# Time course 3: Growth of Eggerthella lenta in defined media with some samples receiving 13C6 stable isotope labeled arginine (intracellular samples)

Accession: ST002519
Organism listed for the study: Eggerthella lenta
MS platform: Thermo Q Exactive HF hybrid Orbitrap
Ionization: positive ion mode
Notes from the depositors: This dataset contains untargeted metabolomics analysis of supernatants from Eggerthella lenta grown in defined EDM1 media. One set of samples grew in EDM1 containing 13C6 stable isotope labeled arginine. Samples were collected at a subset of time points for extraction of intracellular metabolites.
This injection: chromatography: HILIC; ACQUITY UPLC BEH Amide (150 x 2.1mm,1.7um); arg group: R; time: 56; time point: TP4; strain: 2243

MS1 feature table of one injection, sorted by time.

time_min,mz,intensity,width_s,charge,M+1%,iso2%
8.71,181.1199,2.7e5,3,-,-,-
8.71,165.0966,1.0e5,3,-,-,-
8.71,164.0934,9.8e4,3,-,-,-
8.72,111.0918,2.2e5,20,-,-,-
8.72,253.1547,1.5e5,3,-,-,-
8.72,196.1199,6.3e4,4,-,-,-
8.72,213.9742,5.2e4,28,-,-,-
8.73,142.0040,2.1e5,77,-,-,-
8.73,214.0462,8.6e4,9,-,-,-
8.73,313.1437,5.9e4,64,-,-,-
8.75,101.1074,2.3e5,13,-,-,-
8.75,219.0477,8.3e4,2,-,-,-
8.76,176.7617,3.4e5,4,-,-,-
8.76,175.4479,3.2e5,3,-,-,-
8.76,98.0600,2.3e5,4,-,-,-
8.76,142.0498,1.9e5,3,-,-,-
8.76,96.0444,1.6e5,4,-,-,-
8.76,158.5140,1.4e5,5,-,-,-
8.76,159.6419,1.3e5,4,-,-,-
8.76,131.1056,1.0e5,3,-,-,-
8.77,86.0601,4.5e5,4,-,-,-
8.77,214.1454,3.5e5,10,-,-,-
8.77,102.1278,2.4e5,46,-,-,-
8.77,131.0816,1.9e5,4,-,-,-
8.77,87.7999,1.7e5,4,-,-,-
8.77,102.0791,1.3e5,4,-,-,-
8.77,74.0239,1.3e5,3,-,-,-
8.77,701.3916,1.0e5,3,-,-,-
8.77,119.0856,7.5e4,18,-,-,-
8.78,97.0761,2.8e5,5,-,-,-
8.78,87.7982,2.0e5,4,-,-,-
8.78,95.0604,8.1e4,8,-,-,-
8.78,200.0746,6.8e4,7,-,-,-
8.80,214.0355,2.0e5,5,-,-,-
8.80,85.0761,1.3e5,15,-,-,-
8.80,128.0820,4.7e4,26,-,-,-
8.81,196.1193,6.9e4,11,-,-,-
8.81,215.1756,1.4e5,3,-,-,-
8.81,214.1211,9.3e4,3,-,-,-
8.81,253.1548,8.5e4,3,-,-,-
8.83,580.2140,1.6e5,5,-,-,-
8.83,119.0856,7.9e4,12,-,-,-
8.83,404.1100,5.7e4,6,-,-,-
8.83,78.0422,5.5e4,9,-,-,-
8.84,203.1394,3.9e5,3,1,12,-
8.84,405.1182,2.5e5,9,-,-,-
8.84,196.1615,2.2e5,15,-,-,-
8.84,196.1792,1.6e5,11,-,-,-
8.84,199.0823,1.2e5,6,-,-,-
8.84,169.0973,1.2e5,15,-,-,-
8.84,130.0501,1.2e5,16,-,-,-
8.84,111.0554,9.1e4,13,-,-,-
8.84,602.1954,9.1e4,6,1,47,-
8.84,153.0635,6.2e4,5,-,-,-
8.84,131.1293,4.9e4,3,-,-,-
8.85,213.2125,1.6e5,18,-,-,-
8.85,214.9724,1.5e5,14,-,-,-
8.85,395.1628,1.4e5,6,-,-,-
8.85,624.1780,5.7e4,5,-,-,-
8.85,196.2183,5.1e4,4,-,-,-
8.86,214.1089,3.0e5,11,-,-,-
8.87,427.1003,7.8e4,9,-,-,-
8.87,215.0352,4.2e4,16,-,-,-
8.88,230.0224,6.6e4,12,-,-,-
8.88,138.1141,6.3e4,10,-,-,-
8.88,121.0649,5.0e4,10,-,-,-
8.88,584.8584,4.4e4,3,-,-,-
8.89,271.0491,2.0e5,11,-,-,-
8.89,198.1960,6.3e4,8,-,-,-
8.89,138.9955,4.3e4,20,-,-,-
8.90,298.0099,1.1e5,9,-,-,-
8.90,147.0766,7.4e4,10,-,-,-
8.90,327.9997,5.8e4,8,-,-,-
8.91,203.1503,3.0e5,4,-,-,-
8.91,117.1023,1.0e5,131,-,-,-
8.91,170.1289,4.7e4,26,-,-,-
8.91,114.1278,4.2e4,31,-,-,-
8.92,72.0809,7.3e5,5,-,-,-
8.92,60.0446,3.5e5,6,-,-,-
8.92,220.0668,2.9e5,9,-,-,-
8.92,78.0422,4.2e4,5,-,-,-
8.94,198.1769,2.4e5,6,-,-,-
8.94,107.0704,1.1e5,86,-,-,-
8.94,215.1047,9.5e4,4,-,-,-
8.94,122.0812,8.6e4,21,-,-,-
8.94,132.1045,6.6e4,17,-,-,-
8.94,158.0350,4.6e4,6,-,-,-
8.94,208.1806,4.4e4,26,-,-,-
8.94,95.0492,3.0e5,23,-,-,-
8.94,158.0227,1.3e5,3,-,-,-
8.94,214.1190,1.1e5,10,-,-,-
8.96,214.1486,3.3e5,4,-,-,-
8.96,214.0604,2.5e5,5,-,-,-
8.96,197.1681,9.0e4,17,-,-,-
8.96,158.0965,5.6e4,44,-,-,-
8.96,218.1535,4.9e4,32,-,-,-
8.97,77.0389,6.9e5,4,1,8,-
8.97,159.0267,5.5e4,11,-,-,-
8.97,157.0837,5.5e4,12,-,-,-
8.98,214.0300,2.5e5,6,-,-,-
8.98,214.1156,1.4e5,6,-,-,-
8.98,118.0689,5.1e4,23,-,-,-
8.98,349.9819,4.4e4,14,-,-,-
9.01,215.0806,9.2e4,9,-,-,-
9.01,158.0194,6.5e4,18,-,-,-
9.01,64.0159,5.3e4,20,-,-,-
9.02,214.2112,5.0e4,25,-,-,-
9.02,500.1398,5.7e4,3,-,-,-
9.02,342.0701,5.4e4,4,-,-,-
9.02,283.0417,5.3e4,2,-,-,-
9.02,150.1126,4.7e4,26,-,-,-
9.02,446.9504,4.3e4,6,-,-,-
9.03,347.0255,2.4e5,5,1,9,-
9.03,214.1506,1.8e5,4,-,-,-
9.03,369.0073,1.1e5,6,-,-,-
9.03,97.0285,1.0e5,4,-,-,-
9.03,174.1279,7.1e4,24,-,-,-
9.03,522.1218,4.9e4,4,-,-,-
9.03,671.0632,4.4e4,4,-,-,-
9.04,196.1871,5.7e4,25,-,-,-
9.05,105.0448,1.8e5,24,-,-,-
9.05,213.2076,9.2e4,9,-,-,-
9.05,214.9773,8.7e4,4,-,-,-
9.05,106.0499,8.0e4,4,-,-,-
9.05,419.9898,5.8e4,5,-,-,-
9.07,217.0979,7.2e4,106,-,-,-
9.07,223.9882,7.0e4,25,-,-,-
9.07,234.1153,6.9e4,40,-,-,-
9.07,233.1220,6.4e4,36,-,-,-
9.07,200.0745,6.2e4,8,-,-,-
9.07,128.1071,5.1e4,8,-,-,-
9.07,195.1230,4.9e4,19,-,-,-
9.07,139.9634,4.9e4,20,-,-,-
9.07,218.0912,4.6e4,33,-,-,-
9.08,198.1236,4.2e4,23,-,-,-
9.09,214.0740,5.5e5,83,1,9,-
9.09,60.0446,3.4e5,6,-,-,-
9.09,214.0295,2.9e5,2,-,-,-
9.10,196.1794,2.0e5,20,-,-,-
9.10,215.1051,1.3e5,9,-,-,-
9.10,231.1302,7.4e4,7,-,-,-
9.10,186.9812,6.2e4,36,-,-,-
9.10,196.1181,5.9e4,23,-,-,-
9.11,198.1960,7.1e4,5,-,-,-
9.11,78.0422,5.5e4,3,-,-,-
9.12,72.0809,6.8e5,8,-,-,-
9.13,214.1189,1.0e5,9,-,-,-
9.13,405.9826,9.5e4,4,-,-,-
9.13,176.1068,7.1e4,6,-,-,-
9.13,156.0769,5.6e4,5,-,-,-
9.13,427.9646,4.2e4,4,-,-,-
9.13,196.1894,4.1e4,4,-,-,-
9.14,374.0452,4.5e5,4,1,14,-
9.14,90.0551,4.3e5,59,1,4,-
9.14,196.1804,1.8e5,15,-,-,-
9.14,97.9688,1.1e5,44,-,-,-
9.14,396.0277,1.0e5,3,-,-,-
9.14,260.1511,4.2e4,6,-,-,-
9.15,189.1348,3.6e5,3,-,-,-
9.15,60.0446,3.2e5,4,-,-,-
9.15,214.1120,2.7e5,11,-,-,-
9.15,188.1397,1.0e5,3,-,-,-
9.15,197.1679,9.1e4,21,-,-,-
9.15,140.9958,7.5e4,8,-,-,-
9.15,158.0347,5.3e4,13,-,-,-
9.16,219.0481,5.8e4,37,-,-,-
9.17,70.0652,2.6e5,6,1,7,-
9.17,142.9482,2.0e5,2,-,-,-
9.17,86.0601,1.5e5,9,-,-,-
9.17,214.0480,7.4e4,16,-,-,-
9.18,60.0446,3.9e5,3,-,-,-
9.18,95.0492,3.1e5,11,-,-,-
9.18,196.1590,2.0e5,32,-,-,-
9.18,73.0761,1.1e5,19,-,-,-
9.18,214.0532,9.1e4,16,-,-,-
9.18,370.8398,7.8e4,2,-,-,-
9.18,158.0194,6.2e4,4,-,-,-
9.19,214.1482,3.8e5,20,1,12,-
9.19,348.8575,2.5e5,15,-,-,-
9.19,196.2197,7.0e4,21,-,-,-
9.19,628.3841,4.4e4,24,-,-,-
9.20,72.0808,7.3e5,2,-,-,-
9.20,231.1107,1.7e5,4,-,-,-
9.20,106.0499,7.4e4,7,-,-,-
9.20,234.9562,7.2e4,12,-,-,-
9.21,75.0999,2.9e5,8,-,-,-
9.21,198.1769,2.4e5,19,-,-,-
9.21,210.0592,1.4e5,106,-,-,-
9.21,196.1537,9.7e4,10,-,-,-
9.21,133.0318,4.5e4,28,-,-,-
9.21,239.1495,4.4e4,15,-,-,-
9.22,196.9611,3.9e5,8,-,-,-
9.22,154.0170,1.4e5,5,-,-,-
9.22,278.8763,6.8e4,9,-,-,-
9.22,438.8431,5.3e4,9,-,-,-
9.22,215.0773,5.3e4,10,-,-,-
9.22,136.0217,5.2e4,15,-,-,-
9.23,196.1603,2.2e5,19,-,-,-
9.23,416.8606,9.7e4,8,-,-,-
9.23,198.1957,5.6e4,4,-,-,-
